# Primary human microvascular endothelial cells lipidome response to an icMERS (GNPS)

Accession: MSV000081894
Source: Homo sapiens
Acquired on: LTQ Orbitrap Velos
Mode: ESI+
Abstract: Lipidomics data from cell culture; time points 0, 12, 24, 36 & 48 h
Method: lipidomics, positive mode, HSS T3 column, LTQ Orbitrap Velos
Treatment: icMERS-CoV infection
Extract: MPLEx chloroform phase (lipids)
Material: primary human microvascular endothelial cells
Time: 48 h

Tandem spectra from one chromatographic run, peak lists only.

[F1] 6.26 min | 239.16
M [4–15 %]: [109.0820 113.0760 123.0848 127.0360 137.1653 163.1040 165.1477 179.1501 183.2382 193.1497 197.1816 211.1118 222.1464]
S [15–50 %]: [181.1127 203.1305]
Vs [> 50 %]: [221.1345]

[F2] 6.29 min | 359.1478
M [4–15 %]: [97.0601 105.0580 201.1126 219.1304 231.0931]
S [15–50 %]: [91.1038 127.0496 145.0438 249.1187 267.0909 302.2298 303.2177 341.1705]
Vs [> 50 %]: [251.1267]

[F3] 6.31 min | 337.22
M [4–15 %]: [109.1124 123.0407 221.0778 249.2475 253.1578 277.0405 279.0962 291.2126 292.1264 301.2908 309.1821]
Vs [> 50 %]: [319.2309 320.1936]

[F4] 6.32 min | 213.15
M [4–15 %]: [153.1360 177.1728]
S [15–50 %]: [167.0628 185.1160]
Vs [> 50 %]: [195.1310]

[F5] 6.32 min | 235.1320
M [4–15 %]: [95.0486 119.0486 119.0852 121.0645 123.0800 135.0801 147.0801 151.0750 161.0594 161.0957 165.0906 175.1112 175.1475 177.0910 177.1271 179.1064 188.1427 189.1635 193.1580 202.1223 216.1374 217.1584]
S [15–50 %]: [149.0594 167.0699 179.0697 189.0905 189.1271 217.0853 235.1328]
Vs [> 50 %]: [113.0593 217.1218]

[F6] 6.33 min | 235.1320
M [4–15 %]: [149.1392 165.1897 175.1438 179.0743 189.1344 193.1213]
S [15–50 %]: [167.0524]
Vs [> 50 %]: [113.0416 217.0984]

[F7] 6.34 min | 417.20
M [4–15 %]: [123.0898 149.1132 169.1347 209.1363 233.1654 253.2070 265.2261 269.0311 271.2449 277.0890 295.1781 301.2228 329.2823 332.2489 333.3267 343.3313 345.1047 353.2850 354.2238 356.3978 358.7318 359.4238 373.3212 379.2996 381.1335 382.1777 387.3598 389.3431]
S [15–50 %]: [315.3429 357.3251 370.3829 371.2635 372.2627 385.2282 400.3098]
Vs [> 50 %]: [399.2841]

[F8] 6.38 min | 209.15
M [4–15 %]: [109.0750 113.0413 123.0631 125.0773 126.0384 135.1783 151.0806 153.1249 163.2027 165.1726 167.1750 173.2029 181.1899]
S [15–50 %]: [149.0728]
Vs [> 50 %]: [191.1110]

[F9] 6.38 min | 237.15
M [4–15 %]: [109.1008 115.0750 119.0490 121.1008 137.0596 137.0959 138.0912 151.1115 161.1322 163.1477 177.1272 177.1635 179.1067 179.1426 219.1004]
S [15–50 %]: [149.0595 181.0491 193.0855 219.1742]
Vs [> 50 %]: [209.0805 219.1377 237.1481]

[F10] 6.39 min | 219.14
M [4–15 %]: [105.1306 107.1288 123.0520 135.0161 159.0901 163.1275]
S [15–50 %]: [149.1425 161.1220 173.1209 177.2184 191.2006]
Vs [> 50 %]: [201.1554]

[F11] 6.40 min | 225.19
M [4–15 %]: [109.1008 113.0591 126.0910 149.1322 151.1113 165.1270 207.1373]
S [15–50 %]: [197.0956]
Vs [> 50 %]: [155.1175]

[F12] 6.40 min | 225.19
M [4–15 %]: [109.1407 126.0664 151.1305 165.1398 167.1955 179.1722 189.1587 197.1389 208.1861]
Vs [> 50 %]: [155.1209 207.1262]

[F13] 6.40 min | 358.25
Vs [> 50 %]: [302.1851 358.2475]

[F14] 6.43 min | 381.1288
M [4–15 %]: [123.1123 137.1280 163.2044 169.0689 179.1699 193.2020 195.2144 209.1897 223.2247 237.2308 249.1855 251.2526 253.2732 265.2744 266.3206 267.2517 268.2901 279.1930 293.2148 295.2126 307.0228 321.1979 322.2069 323.2583 325.3097 339.2669 345.3293 349.2169 362.4093 364.2139]
S [15–50 %]: [309.2195 310.3034 311.2151 335.2475 336.2030]
Vs [> 50 %]: [363.2778]

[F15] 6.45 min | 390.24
M [4–15 %]: [223.1045 362.2385 372.2731]
S [15–50 %]: [307.1535]
Vs [> 50 %]: [306.2203]

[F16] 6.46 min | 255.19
M [4–15 %]: [113.0848 123.0578 181.1728 191.1567 209.1622 219.1724 238.0979]
S [15–50 %]: [154.0675 195.1442]
Vs [> 50 %]: [237.1668]

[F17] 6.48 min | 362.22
M [4–15 %]: [95.0726 97.1228 101.0393 109.0913 111.1203 113.0291 123.1033 127.0801 137.1717 139.0781 157.0685 171.0843 191.1460 209.1142 227.2309 246.2256 250.1450 270.0731 279.2100 288.1477 289.0603 299.2522 302.2718 304.2941 316.2696 317.3158 320.2869 326.2459 327.1891 334.2495 343.3261]
S [15–50 %]: [169.0515 292.1811 306.2135]
Vs [> 50 %]: [344.2392 345.1819]

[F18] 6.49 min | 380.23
M [4–15 %]: [118.8331 118.9912 134.1409 140.1431 151.0737 166.8666 196.1040 228.1251 232.2049 257.7498 265.1753 266.1782 277.1756 315.1527 335.2177 362.2379]
S [15–50 %]: [195.0992 227.1246 278.1803 296.1604 309.2024]
Vs [> 50 %]: [310.2058]

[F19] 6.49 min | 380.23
M [4–15 %]: [109.1485 141.1214 169.1641 195.1747 228.1313 234.2245 262.1966 266.2421 268.3329 278.2896 294.3246 306.2880 320.3137 322.2941 334.3759 344.3821 345.3029 348.3019 365.3544]
S [15–50 %]: [265.2774 296.1637 309.2329 335.2845 363.2907]
Vs [> 50 %]: [310.2308 362.2691]

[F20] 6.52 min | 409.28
M [4–15 %]: [123.0870 195.0676 277.2245 292.2265 309.2135 333.3515 336.3179 339.2379 349.3323 351.2417 363.3690 390.4138 394.3703]
S [15–50 %]: [293.2536 391.3177 409.2748]
Vs [> 50 %]: [392.2729]

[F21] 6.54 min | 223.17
M [4–15 %]: [109.1171 121.1068 123.0870 127.1115 137.1642 149.0967 153.0535 161.1288 163.1446 167.1306 177.0792 179.0943 181.0974 187.1400 191.1284 195.1280]
S [15–50 %]: [147.1008 165.1613]
Vs [> 50 %]: [205.1472]

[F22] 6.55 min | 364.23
M [4–15 %]: [149.0596 209.1521 224.1861 251.1964]
S [15–50 %]: [280.1649 292.2028 308.1965]
Vs [> 50 %]: [140.1431 346.2480]

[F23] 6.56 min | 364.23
M [4–15 %]: [224.1528 280.1437 292.2399 304.2595 308.3065 318.3089 319.2650 347.2205]
Vs [> 50 %]: [346.2881]

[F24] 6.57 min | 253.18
M [4–15 %]: [123.0712 125.1222 149.1777 175.0899 177.0569 179.1504 193.0709 197.1068 207.1505 221.1054 225.1583]
S [15–50 %]: [195.1227 217.1458]
Vs [> 50 %]: [235.1421]

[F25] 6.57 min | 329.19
M [4–15 %]: [149.0597 176.9888 255.1201 311.1575]
S [15–50 %]: [174.9919]
Vs [> 50 %]: [98.9837]

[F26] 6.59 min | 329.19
M [4–15 %]: [112.9817 149.1487 175.0329 181.1538 201.1395 207.1425 213.1782 217.1397 269.2516 271.1069 273.1523 283.1699 287.1405 293.1499 294.2705 297.0561 310.2780 312.2328]
S [15–50 %]: [255.1902]
Vs [> 50 %]: [250.9549 252.9715 311.1922]

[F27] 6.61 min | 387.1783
M [4–15 %]: [119.0266 145.0316 233.0893 263.0604 265.0979 369.1892]
S [15–50 %]: [126.9976 281.0847]
Vs [> 50 %]: [105.0417 331.1406]

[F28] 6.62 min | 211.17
M [4–15 %]: [69.0955 111.0942 147.1722 151.1602 155.1786 175.1443]
S [15–50 %]: [109.1315 123.0959 127.0741 137.1267 141.0925]
Vs [> 50 %]: [165.1837 193.1564]

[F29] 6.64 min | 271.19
M [4–15 %]: [101.0595 113.0465 123.0738 125.1467 165.1303 169.2216 171.0696 183.2108 197.1553 211.1817 215.1120 217.1873 229.2013 243.2576]
S [15–50 %]: [225.1912 235.1862 254.1719]
Vs [> 50 %]: [253.1589]

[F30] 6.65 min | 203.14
M [4–15 %]: [123.1026 133.1664 135.1440 145.1456]
S [15–50 %]: [112.0536 140.1834 147.0886 157.1035 170.1801 175.1288 185.1136]
Vs [> 50 %]: [155.1520 161.1797]

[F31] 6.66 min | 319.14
M [4–15 %]: [109.1247 123.1368 137.1613 149.0801 163.1933 177.2070 181.2087 191.2471 197.1211 209.0729 217.1456 219.1690 221.1642 231.1544 233.1772 235.2037 243.2849 245.1646 247.2182 251.1241 259.1605 263.2115 283.2768 287.1410 291.2416]
S [15–50 %]: [249.1538 261.1752 277.1524 302.1158]
Vs [> 50 %]: [273.1629 301.1573]

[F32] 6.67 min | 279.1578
M [4–15 %]: [109.1005 121.1008 137.0958 149.0593 261.2217 279.1581]
Vs [> 50 %]: [149.0230]

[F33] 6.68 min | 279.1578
M [4–15 %]: [221.1775 243.2042]
S [15–50 %]: [149.0249 261.1577]
Vs [> 50 %]: [205.0623]

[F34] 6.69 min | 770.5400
M [4–15 %]: [227.2042 293.0992 375.2901 376.2820 377.3617 385.2043 392.3450 399.4675 423.4562 465.3326 485.5155 486.4713 541.5047 546.2632 558.4576 585.5799 587.5085 629.6661 650.4839 667.4307 694.5687 710.6717 714.5199 717.5405 725.4838 726.5822 740.7397 759.1806]
S [15–50 %]: [393.3520 394.4051 735.7178 739.9433 752.6274 753.6777 762.1085]
Vs [> 50 %]: [395.3410]

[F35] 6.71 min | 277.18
M [4–15 %]: [137.1789 149.0871 165.1133 193.1831 203.0852 205.1838 217.1459 231.2062 235.1713 249.1553]
S [15–50 %]: [155.1155]
Vs [> 50 %]: [221.1021 259.1940]

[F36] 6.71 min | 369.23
M [4–15 %]: [119.0487 185.0959 313.1192]
Vs [> 50 %]: [105.0694]

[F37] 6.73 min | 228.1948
W [≤ 4 %]: [93.0695 107.0851 111.1164 155.1066 199.0864]
M [4–15 %]: [97.0644 111.0800 119.0852 121.1004 123.0800 123.1163 129.0910 135.1168 137.0960 141.0904 147.1167 149.1320 151.1116 165.1634 200.2004 201.1023 219.1128]
S [15–50 %]: [95.0850 97.1007 109.1007 133.1008 151.1477 193.1582 211.1687]
Vs [> 50 %]: [175.1476 210.1848 228.1948]

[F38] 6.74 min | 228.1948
M [4–15 %]: [192.2351]
S [15–50 %]: [175.1741 210.2203]
Vs [> 50 %]: [193.1631 211.1454]

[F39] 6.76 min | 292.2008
M [4–15 %]: [113.0118 131.0394 149.1459 169.1364 170.1862 179.1039 219.2486 221.2255 233.2078 234.2288 235.1956 250.2861 260.1967 264.3061 273.2894]
S [15–50 %]: [210.1427 236.2318 275.2657]
Vs [> 50 %]: [209.1452 274.2509]

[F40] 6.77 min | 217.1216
M [4–15 %]: [119.0695 123.1464 138.1575 157.1799 176.0154 200.2136]
S [15–50 %]: [95.1293 135.0686 155.1926 159.1250 161.1404 173.1630]
Vs [> 50 %]: [149.1514 175.2163 189.1485 199.2394]
